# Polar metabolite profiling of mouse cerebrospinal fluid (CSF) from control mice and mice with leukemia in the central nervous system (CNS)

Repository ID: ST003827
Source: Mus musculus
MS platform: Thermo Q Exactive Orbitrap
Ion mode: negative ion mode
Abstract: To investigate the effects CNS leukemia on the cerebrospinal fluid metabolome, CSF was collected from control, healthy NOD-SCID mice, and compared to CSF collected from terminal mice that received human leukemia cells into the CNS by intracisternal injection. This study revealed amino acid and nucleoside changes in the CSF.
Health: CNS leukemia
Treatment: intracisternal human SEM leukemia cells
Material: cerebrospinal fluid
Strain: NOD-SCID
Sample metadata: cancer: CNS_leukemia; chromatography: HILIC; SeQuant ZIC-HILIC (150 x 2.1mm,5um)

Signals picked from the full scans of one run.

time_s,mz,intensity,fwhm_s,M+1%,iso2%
252,394.762,3.6e6,7,-,-
252,307.004,2.6e6,27,-,-
252,395.105,1.3e6,8,-,-
252,258.999,1.0e6,9,-,-
254,112.987,2.6e6,17,-,-
254,309.993,1.5e6,8,-,-
255,258.004,2.7e6,5,-,-
255,82.996,3.3e6,38,-,-
255,257.959,2.6e6,8,-,-
255,225.997,2.5e6,8,-,-
255,416.947,2.2e6,14,-,-
255,228.996,1.8e6,8,-,-
255,383.952,1.5e6,5,-,-
257,201.002,3.6e6,21,-,-
257,395.016,2.0e6,13,-,-
257,178.987,1.5e6,8,-,-
257,258.022,1.4e6,8,-,-
257,395.061,1.2e6,8,-,-
259,177.979,3.3e6,30,-,-
259,136.004,3.0e6,14,-,-
259,395.170,2.8e6,6,-,-
259,88.107,1.9e6,13,-,-
259,394.901,1.8e6,4,-,-
259,243.990,1.6e6,3,-,-
260,181.992,3.7e6,21,-,-
260,123.986,2.9e6,43,-,-
260,394.877,1.9e6,8,-,-
261,303.007,5.3e5,9,-,-
262,229.993,2.6e6,6,-,-
262,348.012,2.3e6,16,-,-
262,322.989,2.2e6,8,-,-
262,233.986,2.1e6,5,-,-
262,189.979,1.7e6,6,-,-
263,164.018,5.2e6,41,-,-
263,394.757,4.8e6,19,-,-
263,257.873,4.1e6,8,-,-
263,201.021,2.8e6,14,-,-
263,138.991,2.5e6,6,-,-
263,305.979,1.9e6,6,-,-
263,234.985,1.7e6,21,-,-
265,175.010,4.3e6,32,-,-
265,124.987,4.0e6,30,-,-
265,259.963,2.4e6,13,-,-
265,258.004,2.2e6,6,-,-
265,241.974,1.9e6,8,-,-
266,307.130,6.4e5,6,-,-
266,225.997,3.7e6,6,-,-
266,262.983,3.3e6,6,-,-
266,200.013,2.1e6,6,-,-
268,232.986,4.5e6,5,-,-
268,156.959,2.7e6,8,-,-
268,189.992,2.2e6,11,-,-
268,179.996,2.1e6,13,-,-
268,228.008,1.7e6,22,-,-
268,286.972,1.1e6,8,-,-
270,214.987,4.6e6,19,-,-
270,134.007,3.6e6,22,-,-
270,394.752,3.4e6,19,-,-
270,75.009,2.8e6,24,-,-
270,94.996,2.8e6,33,-,-
270,394.916,2.7e6,13,-,-
270,257.955,2.2e6,9,-,-
270,228.996,1.8e6,9,-,-
270,233.977,1.7e6,11,-,-
271,256.974,2.8e6,35,-,-
271,234.970,2.7e6,12,-,-
271,240.052,2.2e6,4,-,-
271,123.056,2.1e6,8,-,-
271,189.979,1.6e6,8,-,-
273,395.995,3.4e6,15,-,-
273,138.988,3.4e6,10,-,-
273,88.107,2.6e6,19,-,-
273,156.996,2.4e6,8,-,-
273,103.040,1.9e6,8,-,-
274,258.008,2.3e6,6,-,-
274,138.968,2.1e6,8,-,-
275,395.170,2.0e6,9,-,-
276,156.001,3.3e6,22,-,-
276,305.979,2.9e6,5,-,-
276,348.012,1.9e6,14,-,-
276,395.031,1.7e6,6,-,-
276,307.128,1.2e6,5,-,-
278,257.959,4.3e6,14,-,-
278,229.016,2.9e6,11,-,-
278,205.974,2.3e6,8,-,-
279,202.987,2.1e6,13,-,-
279,168.046,1.9e6,10,-,-
279,293.969,1.4e6,6,-,-
281,258.092,4.7e6,21,-,-
281,234.985,1.4e6,13,-,-
282,243.990,1.6e6,13,-,-
282,198.002,2.8e6,8,-,-
282,395.022,2.2e6,8,-,-
282,261.990,2.0e6,5,-,-
284,309.993,2.0e6,10,-,-
284,91.700,1.8e6,16,-,-
285,257.869,4.9e6,14,-,-
285,270.998,3.2e6,5,-,-
285,395.016,2.7e6,17,-,-
285,394.908,1.7e6,11,-,-
287,101.024,4.7e6,22,-,-
287,395.171,3.9e6,5,-,-
287,212.984,3.8e6,43,-,-
287,201.002,3.8e6,29,-,-
287,258.004,2.7e6,6,-,-
289,258.090,4.4e6,6,-,-
289,138.988,4.2e6,10,-,-
289,243.990,2.1e6,6,-,-
289,259.963,2.1e6,16,-,-
289,275.013,1.3e6,16,-,-
290,75.009,3.5e6,17,-,-
290,139.023,2.6e6,8,-,-
290,233.986,1.6e6,3,-,-
291,229.993,8.1e5,6,-,-
292,112.987,3.5e6,14,-,-
292,205.974,2.3e6,6,-,-
292,156.996,2.0e6,8,-,-
293,261.974,5.7e6,8,-,-
293,87.009,3.9e6,35,-,-
293,176.984,2.3e6,6,-,-
293,260.969,1.9e6,6,-,-
295,394.916,3.4e6,10,-,-
295,94.996,2.6e6,11,-,-
295,307.128,1.2e6,5,-,-
297,302.014,2.0e6,11,-,-
297,234.985,1.5e6,5,-,-
298,394.758,5.3e6,17,-,-
298,111.994,2.6e6,16,-,-
298,257.935,2.3e6,5,-,-
298,140.990,1.8e6,6,-,-
299,261.996,5.2e6,100,-,-
300,795.940,5.2e6,44,-,-
300,174.099,2.9e6,10,-,-
300,395.023,2.5e6,12,-,-
300,243.985,2.1e6,7,-,-
301,226.009,2.6e6,5,-,-
301,234.970,2.4e6,8,-,-
301,154.994,2.3e6,6,-,-
301,322.989,1.6e6,10,-,-
303,275.973,5.7e6,60,-,-
303,177.979,4.0e6,41,-,-
303,139.985,3.8e6,36,-,-
303,257.959,3.7e6,13,-,-
303,134.007,3.4e6,35,-,-
303,200.013,2.5e6,10,-,-
303,178.987,2.3e6,14,-,-
304,307.000,2.7e6,78,-,-
304,261.600,1.8e6,106,-,-
304,259.963,5.8e5,6,-,-
304,123.986,2.8e6,19,-,-
306,256.974,4.3e6,10,-,-
306,262.983,4.1e6,14,-,-
306,229.016,2.7e6,10,-,-
306,306.841,1.2e6,16,-,-
306,307.128,1.0e6,10,-,-
307,394.916,1.7e6,10,-,-
308,117.036,5.3e6,25,-,-
308,212.984,4.5e6,11,-,-
308,228.996,2.8e6,10,-,-
308,128.035,1.6e6,6,-,-
309,395.179,4.4e6,10,-,-
309,198.479,5.0e6,6,-,-
309,184.091,4.6e6,14,-,-
309,87.009,3.4e6,11,-,-
309,132.996,3.3e6,19,-,-
309,212.018,2.8e6,11,-,-
309,189.992,2.3e6,8,-,-
309,348.012,2.3e6,5,-,-
309,228.008,2.2e6,13,-,-
309,303.984,1.7e6,14,-,-
311,198.002,3.9e6,36,-,-
312,171.015,5.7e6,82,-,-
312,175.982,5.3e6,8,-,-
312,259.970,4.4e6,86,-,-
312,153.989,2.9e6,17,-,-
312,90.028,2.9e6,13,-,-
312,156.996,2.2e6,8,-,-
312,275.014,2.1e6,8,-,-
314,395.016,2.1e6,22,-,-
314,154.996,4.9e6,10,-,-
314,139.985,4.7e6,16,-,-
314,310.977,2.5e6,43,-,-
316,257.871,5.6e6,17,-,-
316,162.002,4.8e6,89,-,-
316,307.004,4.1e6,79,-,-
316,258.004,3.1e6,6,-,-
317,791.000,6.0e6,10,-,-
317,94.996,3.8e6,10,-,-
317,226.009,3.4e6,5,-,-
317,230.995,2.8e6,13,-,-
317,205.974,2.7e6,6,-,-
317,243.985,2.7e6,6,-,-
317,348.012,2.1e6,13,-,-
319,395.175,5.6e6,7,-,-
319,791.017,5.4e6,10,-,-
320,201.002,5.0e6,13,-,-
320,174.002,3.6e6,62,-,-
320,91.700,2.2e6,27,-,-
320,322.989,1.6e6,5,-,-
320,302.015,1.3e6,6,-,-
321,395.016,2.3e6,8,-,-
322,188.984,2.5e6,6,-,-
323,88.107,2.5e6,14,-,-
323,261.990,2.0e6,4,-,-
323,243.990,1.8e6,8,-,-
325,87.995,4.8e6,81,-,-
325,156.001,4.0e6,11,-,-
325,232.986,3.6e6,22,-,-
325,257.874,2.6e6,11,-,-
325,234.985,2.2e6,6,-,-
327,228.008,2.7e6,5,-,-
327,278.999,1.9e6,6,-,-
328,306.843,6.8e5,6,-,-
328,305.970,5.6e6,21,-,-
328,226.009,3.1e6,13,-,-
328,123.986,3.1e6,16,-,-
328,303.984,1.6e6,6,-,-
329,261.592,1.4e6,95,-,-
330,194.011,3.7e6,11,-,-
330,258.094,3.6e6,3,-,-
330,177.979,3.5e6,22,-,-
330,257.956,2.4e6,11,-,-
330,302.015,1.7e6,10,-,-
330,275.013,1.6e6,6,-,-
331,258.091,5.5e6,5,-,-
331,394.751,5.3e6,21,-,-
331,111.994,4.1e6,8,-,-
331,201.021,3.9e6,10,-,-
331,184.023,2.7e6,14,-,-
331,261.989,2.4e6,20,-,-
331,394.871,1.8e6,5,-,-
331,258.028,1.8e6,5,-,-
333,154.996,5.2e6,14,-,-
333,243.990,1.8e6,10,-,-
335,228.979,5.5e6,10,-,-
335,395.182,5.4e6,8,-,-
335,164.018,5.4e6,19,-,-
335,88.105,3.4e6,101,-,-
335,88.107,3.4e6,24,-,-
335,345.002,2.9e6,33,-,-
335,91.700,2.1e6,19,-,-
336,395.175,5.9e6,19,-,-
336,791.017,5.7e6,21,-,-
336,395.022,2.5e6,10,-,-
336,88.108,2.5e6,13,-,-
336,322.989,2.1e6,11,-,-
338,88.988,2.0e6,8,-,-
338,234.970,1.6e6,13,-,-
339,138.989,2.9e6,13,-,-
339,262.983,2.7e6,11,-,-
340,306.843,7.6e5,8,-,-
341,262.989,4.6e6,71,-,-
341,278.984,3.7e6,12,-,-
341,229.993,2.6e6,5,-,-
341,256.974,2.2e6,13,-,-
341,323.982,1.1e6,8,-,-
343,257.871,4.9e6,8,-,-
343,214.987,4.5e6,6,-,-
343,175.010,4.3e6,14,-,-
343,306.967,4.3e6,8,-,-
343,258.096,2.1e6,10,-,-
343,309.993,1.8e6,14,-,-
344,232.986,4.3e6,6,-,-
344,123.994,3.3e6,8,-,-
344,153.989,3.0e6,8,-,-
344,111.994,2.4e6,14,-,-
344,123.986,2.1e6,8,-,-
344,348.012,2.0e6,10,-,-
344,226.009,1.9e6,6,-,-
344,258.999,1.6e6,6,-,-
345,561.992,1.5e6,8,-,-
345,689.027,1.3e6,14,-,-
346,139.023,2.3e6,6,-,-
346,259.963,1.9e6,5,-,-
346,112.987,1.8e6,6,-,-
346,257.936,1.8e6,5,-,-
346,478.926,1.5e6,5,-,-
347,319.004,2.8e6,8,-,-
347,164.989,2.3e6,11,-,-
347,257.951,1.8e6,6,-,-
347,302.014,1.7e6,10,-,-
347,228.008,1.6e6,7,-,-
349,183.087,4.4e6,17,-,-
349,394.916,2.4e6,17,-,-
349,306.055,1.9e6,13,-,-
349,279.991,1.7e6,3,-,-
349,259.046,1.6e6,8,-,-
350,198.015,3.0e6,17,-,-
350,306.967,2.9e6,13,-,-
350,156.001,2.0e6,10,-,-
350,289.029,1.2e6,6,-,-
350,243.990,9.0e5,6,-,-
350,306.843,7.9e5,6,-,-
352,316.041,2.0e6,10,-,-
352,246.023,1.9e6,8,-,-
352,270.062,1.0e6,5,-,-
352,258.977,1.0e6,5,-,-
352,261.990,9.6e5,6,-,-
352,399.961,6.5e5,10,-,-
354,87.009,2.3e6,46,-,-
354,394.893,1.1e6,5,-,-
355,189.058,2.7e6,48,-,-
355,394.763,2.4e6,9,-,-
355,246.067,1.5e6,5,-,-
356,241.036,2.3e6,14,-,-
356,394.908,1.7e6,9,-,-
357,148.994,2.8e6,25,-,-
357,89.047,1.5e6,13,-,-
357,299.035,9.4e5,10,-,-
357,395.057,9.1e5,10,-,-
358,335.017,1.4e6,16,-,-
358,178.992,3.8e6,40,-,-
358,103.040,3.0e6,78,-,-
358,307.004,1.7e6,5,-,-
358,135.057,1.7e6,13,-,-
358,274.000,1.5e6,8,-,-
358,323.981,1.2e6,16,-,-
358,403.069,6.7e5,7,-,-
358,259.999,5.9e5,7,-,-
358,270.062,5.7e5,5,-,-
360,94.981,3.5e6,22,-,-
360,154.996,1.6e6,6,-,-
360,795.940,1.5e6,14,-,-
362,89.021,2.6e6,6,-,-
362,245.039,2.4e6,3,-,-
362,625.952,2.4e6,62,42,-
362,153.993,2.2e6,10,-,-
362,130.087,2.2e6,17,-,-
362,395.181,2.1e6,6,-,-
362,99.009,2.0e6,48,-,-
362,89.002,1.2e6,11,-,-
362,365.000,7.1e5,5,-,-
363,394.756,3.1e6,13,-,-
363,229.993,7.9e5,11,-,-
363,146.046,7.4e5,13,-,-
363,399.961,7.3e5,3,-,-
365,813.925,1.2e6,35,-,-
365,594.979,6.5e5,11,-,-
366,586.992,1.2e6,18,-,-
366,166.054,9.2e5,8,-,-
366,263.041,7.1e5,11,-,-
366,277.018,4.7e5,16,-,-
368,759.973,5.7e6,49,-,-
368,89.026,4.9e6,21,-,-
368,245.030,4.5e6,24,-,-
368,394.749,2.4e6,4,-,-
368,395.995,2.3e6,20,-,-
368,277.009,1.6e6,33,-,-
368,394.878,1.2e6,8,-,-
368,181.992,1.1e6,14,-,-
368,244.008,7.4e5,6,-,-
368,348.012,5.7e5,5,-,-
368,243.051,5.2e5,11,-,-
368,396.178,4.8e5,10,-,-
369,150.002,7.5e5,6,-,-
371,247.063,3.2e6,36,-,-
371,760.968,2.7e6,49,-,-
371,217.020,1.9e6,27,-,-
371,394.908,1.2e6,5,-,-
371,257.963,8.6e5,9,-,-
371,216.979,6.8e5,8,-,-
371,394.826,6.7e5,8,-,-
371,84.331,6.7e5,16,-,-
371,275.005,5.7e5,3,-,-
372,276.017,4.1e6,49,-,-
373,101.024,4.5e6,29,-,-
373,89.027,3.6e6,13,-,-
373,89.002,1.2e6,8,-,-
373,259.046,6.6e5,6,-,-
373,237.062,5.8e5,16,-,-
374,151.061,4.7e6,48,-,-
374,233.030,1.3e6,14,-,-
374,247.046,8.3e5,17,-,-
376,153.992,1.4e6,6,-,-
377,333.019,9.4e5,5,-,-
377,201.088,9.3e5,16,-,-
377,246.067,9.0e5,13,-,-
377,123.056,5.6e5,8,-,-
378,395.016,8.6e5,11,-,-
378,307.004,7.1e5,13,-,-
378,492.983,6.1e5,17,-,-
379,203.083,9.6e5,13,-,-
379,188.061,8.9e5,22,-,-
379,160.062,8.3e5,21,-,-
379,366.971,6.3e5,13,-,-
379,168.984,5.3e5,6,-,-
379,395.061,5.3e5,4,-,-
379,295.885,4.9e5,14,-,-
381,171.005,3.1e6,35,-,-
381,187.049,1.3e6,11,-,-
381,148.044,1.2e6,24,-,-
381,814.921,9.3e5,10,-,-
381,242.036,7.9e5,8,-,-
381,395.182,7.5e5,13,-,-
381,136.033,6.5e5,57,-,-
381,348.012,4.7e5,10,-,-
382,101.024,5.7e6,22,-,-
382,245.015,3.6e6,43,-,-
382,100.040,2.6e6,46,-,-
382,154.058,2.6e6,24,-,-
